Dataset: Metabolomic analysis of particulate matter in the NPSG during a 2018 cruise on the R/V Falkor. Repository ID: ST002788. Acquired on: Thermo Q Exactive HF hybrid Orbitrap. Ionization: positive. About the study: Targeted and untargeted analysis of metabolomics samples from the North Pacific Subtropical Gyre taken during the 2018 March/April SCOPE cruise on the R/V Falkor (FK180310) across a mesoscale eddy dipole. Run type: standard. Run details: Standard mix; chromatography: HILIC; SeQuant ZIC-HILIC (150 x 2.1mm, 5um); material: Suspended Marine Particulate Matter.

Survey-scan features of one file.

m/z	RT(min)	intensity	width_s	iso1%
211.097	15.46	3.9e4	8	-
254.999	15.46	3.6e4	55	-
74.033	15.48	3.5e4	14	-
143.070	15.48	3.1e4	6	-
74.531	15.49	4.3e4	78	-
96.081	15.49	3.6e4	43	-
327.001	15.51	4.3e4	234	-
203.037	15.52	3.4e4	15	-
121.065	15.52	3.2e4	5	-
192.954	15.54	4.6e4	43	-
183.138	15.54	3.2e4	12	-
183.032	15.57	8.3e4	36	-
249.185	15.57	4.5e4	8	-
290.269	15.57	3.7e4	15	-
137.082	15.57	3.6e4	8	-
145.028	15.57	3.5e4	8	-
223.133	15.57	3.4e4	12	-
127.098	15.57	3.1e4	7	-
308.170	15.58	4.2e4	67	-
232.155	15.60	1.1e5	5	-
73.077	15.60	1.1e5	4	-
102.067	15.60	9.6e4	5	-
122.970	15.60	9.5e4	8	-
140.082	15.60	8.8e4	30	-
218.139	15.60	8.3e4	8	-
112.087	15.60	8.1e4	21	-
336.326	15.60	7.9e4	12	-
367.094	15.60	6.9e4	14	-
128.082	15.60	6.4e4	65	-
103.087	15.60	6.4e4	38	-
246.170	15.60	6.2e4	55	-
167.093	15.60	6.1e4	14	-
187.097	15.60	5.9e4	17	-
276.181	15.60	5.7e4	35	-
213.149	15.60	5.1e4	84	-
267.159	15.60	4.4e4	26	-
279.159	15.60	4.1e4	15	-
135.117	15.60	4.0e4	56	-
278.212	15.60	4.0e4	97	-
131.082	15.60	4.0e4	21	-
